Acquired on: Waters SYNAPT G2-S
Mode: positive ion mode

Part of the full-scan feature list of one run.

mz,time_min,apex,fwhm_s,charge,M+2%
342.135,3.08,4.4e3,47,-,-
343.171,3.14,6.2e3,42,-,-
335.146,3.14,4.8e3,106,-,-
281.147,3.14,4.3e3,34,-,-
319.151,3.14,3.8e3,127,-,-
385.219,3.22,5.7e3,21,-,-
175.112,3.22,4.3e3,78,-,-
153.054,3.22,4.1e3,56,-,-
293.171,3.22,2.8e3,34,-,-
268.154,3.28,6.2e3,26,-,-
173.082,3.28,4.7e3,25,-,-
241.141,3.28,4.4e3,30,-,-
245.153,3.28,3.3e3,60,-,-
118.086,3.28,2.9e3,124,-,-
355.134,3.37,3.9e3,25,-,-
351.178,3.37,3.3e3,72,-,-
471.217,3.37,2.9e3,56,-,-
395.165,3.43,6.2e3,33,-,-
276.124,3.43,3.7e3,60,-,-
357.133,3.43,3.6e3,72,-,-
353.193,3.43,2.2e3,47,-,-
309.130,3.51,4.6e3,26,-,-
176.071,3.57,5.4e3,30,-,-
139.112,3.57,4.7e3,56,-,-
374.252,3.64,4.4e3,63,-,-
233.117,3.64,4.3e3,123,-,-
229.141,3.64,3.2e3,17,-,-
345.146,3.64,3.1e3,51,-,-
391.171,3.64,2.2e3,42,-,-
367.134,3.64,2.0e3,37,-,-
407.201,3.64,1.5e3,88,-,-
187.112,3.64,1.5e3,76,-,-
135.080,3.72,6.3e3,30,-,-
235.094,3.72,5.4e3,30,-,-
288.120,3.72,5.0e3,21,-,-
209.153,3.72,4.5e3,33,-,-
260.089,3.72,4.1e3,26,-,-
178.086,3.72,3.6e3,21,-,-
473.198,3.72,3.5e3,17,-,-
317.136,3.72,3.1e3,33,-,-
412.118,3.72,2.8e3,22,-,-
701.877,3.72,2.3e3,17,-,-
365.156,3.72,1.3e3,68,-,-
290.136,3.78,5.7e3,17,-,-
193.085,3.78,5.1e3,30,-,-
373.181,3.78,4.7e3,22,-,-
451.191,3.78,4.2e3,77,-,-
320.151,3.78,2.4e3,37,-,-
129.070,3.78,1.8e3,93,-,-
165.127,3.86,5.1e3,30,-,-
147.117,3.86,4.7e3,43,-,-
302.099,3.86,3.6e3,33,-,-
145.066,3.86,3.0e3,30,-,-
220.097,3.86,2.6e3,21,-,-
415.138,3.86,2.0e3,30,-,-
327.178,3.86,1.4e3,33,-,-
198.112,3.92,6.2e3,21,-,-
221.116,3.92,5.4e3,21,-,-
180.102,3.92,3.8e3,30,-,-
372.144,4.01,5.1e3,21,-,-
367.171,4.01,4.8e3,30,-,-
304.115,4.01,4.8e3,25,-,-
225.149,4.01,2.8e3,26,-,-
174.058,4.01,2.2e3,16,-,-
296.126,4.01,1.9e3,25,-,-
318.133,4.01,1.8e3,47,-,-
387.161,4.01,1.6e3,21,-,-
123.044,4.07,5.2e3,30,-,-
401.176,4.07,4.5e3,37,-,-
431.164,4.07,3.8e3,42,-,-
305.135,4.07,3.4e3,85,-,-
211.169,4.07,3.0e3,21,-,-
170.096,4.07,1.5e3,50,-,-
252.120,4.13,4.2e3,17,-,-
395.203,4.13,3.3e3,38,-,-
344.151,4.13,2.6e3,21,-,-
161.133,4.13,1.7e3,47,-,-
159.117,4.21,5.4e3,21,-,-
245.116,4.21,3.8e3,21,-,-
107.049,4.21,2.5e3,43,-,-
259.094,4.21,1.7e3,47,-,-
373.240,4.27,4.5e3,17,-,-
306.075,4.27,2.9e3,12,-,-
203.143,4.27,2.4e3,59,-,-
279.092,4.27,2.2e3,71,-,-
231.100,4.27,1.7e3,38,-,-
456.189,4.27,1.3e3,21,-,-
373.181,4.35,5.1e3,26,-,-
412.164,4.35,2.5e3,26,-,-
443.187,4.35,1.8e3,21,-,-
120.081,4.35,1.4e3,42,-,-
469.202,4.35,1.1e3,45,-,-
171.149,4.35,1.0e3,67,-,-
413.211,4.42,3.3e3,38,-,-
403.171,4.50,3.1e3,33,-,-
409.146,4.50,2.5e3,29,-,-
261.147,4.50,2.3e3,68,-,-
357.151,4.50,1.9e3,43,-,-
185.132,4.50,1.4e3,55,-,-
371.203,4.56,4.6e3,47,-,-
258.169,4.56,4.3e3,26,-,-
312.122,4.56,2.6e3,29,-,-
199.021,4.56,2.3e3,17,-,-
363.177,4.56,2.3e3,106,-,-
479.185,4.56,1.8e3,34,-,-
141.959,4.56,1.1e3,55,-,-
281.172,4.62,6.3e3,21,-,-
467.186,4.62,2.5e3,24,-,-
217.104,4.62,2.0e3,109,-,-
437.175,4.70,2.5e3,33,-,-
235.168,4.70,2.3e3,29,-,-
397.254,4.70,1.9e3,59,-,-
371.129,4.70,1.6e3,29,-,-
393.223,4.70,1.3e3,38,-,-
344.149,4.76,4.9e3,17,-,-
425.141,4.76,3.3e3,29,-,-
280.152,4.84,6.3e3,17,1,-
167.106,4.84,5.6e3,22,-,-
294.132,4.84,5.1e3,29,-,-
191.143,4.84,4.8e3,29,-,-
240.159,4.84,4.3e3,33,-,-
250.144,4.84,2.8e3,33,-,-
401.157,4.84,2.2e3,59,-,-
415.265,4.84,1.8e3,24,-,-
109.065,4.84,1.6e3,29,-,-
219.100,4.84,1.5e3,43,-,-
289.141,4.84,1.4e3,41,-,-
273.109,4.84,1.3e3,26,-,-
229.141,4.90,2.6e3,17,-,-
423.138,4.90,2.6e3,17,-,-
429.147,4.90,1.8e3,24,-,-
367.173,4.90,1.8e3,24,-,-
417.203,4.90,1.3e3,21,-,-
115.965,4.90,1.1e3,50,-,-
281.173,4.99,4.1e3,16,-,-
279.157,4.99,3.9e3,34,-,-
192.102,4.99,1.6e3,29,-,-
395.239,4.99,1.4e3,64,-,-
227.126,5.05,4.9e3,16,-,-
140.068,5.05,1.9e3,71,-,-
369.151,5.05,1.6e3,34,-,-
113.964,5.11,4.5e3,130,-,-
175.148,5.11,3.8e3,12,-,-
139.988,5.11,1.8e3,113,-,-
121.065,5.19,3.3e3,12,-,-
195.912,5.19,1.8e3,55,-,-
100.957,5.19,1.2e3,67,-,-
269.136,5.25,5.9e3,24,-,-
232.094,5.25,4.9e3,17,-,-
194.118,5.25,4.7e3,29,-,-
278.137,5.25,1.7e3,17,-,-
441.207,5.33,6.0e3,33,1,-
289.105,5.33,2.9e3,21,-,-
413.264,5.39,2.7e3,76,-,-
825.413,5.60,4.7e3,30,-,-
840.923,5.83,5.5e3,35,-,-
841.975,5.98,4.3e3,21,-,-
271.059,6.10,5.1e3,26,-,-
233.117,6.33,2.0e3,65,-,-
263.125,6.40,4.4e3,21,-,-
205.122,6.40,3.5e3,21,-,-
201.128,6.40,2.4e3,35,-,-
399.197,6.48,4.7e3,21,-,-
191.143,6.48,4.0e3,39,-,-
159.117,6.48,3.6e3,56,-,-
177.127,6.48,3.6e3,60,-,-
119.086,6.48,3.4e3,69,-,-
127.039,6.48,3.4e3,39,-,-
143.086,6.48,3.2e3,25,-,-
323.182,6.48,3.0e3,46,-,-
173.132,6.48,2.8e3,69,-,-
848.484,6.48,2.3e3,48,-,-
161.096,6.48,2.0e3,25,-,-
147.080,6.48,2.0e3,34,-,-
231.137,6.54,6.1e3,51,-,-
451.192,6.54,5.6e3,30,-,-
205.158,6.54,4.7e3,30,-,-
149.132,6.54,4.5e3,51,-,-
337.161,6.54,3.9e3,21,-,-
397.255,6.54,3.4e3,35,-,-
407.166,6.54,3.3e3,18,-,-
145.101,6.54,3.2e3,64,-,-
345.168,6.54,2.9e3,55,-,-
297.167,6.54,2.7e3,21,-,-
321.202,6.54,2.7e3,21,-,-
185.132,6.54,2.3e3,51,-,-
385.161,6.54,2.2e3,16,-,-
395.240,6.61,4.9e3,35,-,-
147.116,6.61,4.7e3,52,-,-
403.172,6.61,4.0e3,21,-,-
177.164,6.61,3.4e3,25,-,-
441.207,6.61,2.9e3,34,-,-
265.141,6.61,2.4e3,60,-,-
157.101,6.61,2.0e3,43,-,-
339.177,6.61,1.9e3,26,-,-
333.167,6.61,1.8e3,46,-,-
275.200,6.69,6.2e3,34,-,-
294.168,6.69,5.8e3,21,-,-
391.208,6.69,5.7e3,35,1,-
121.101,6.69,5.7e3,44,-,-
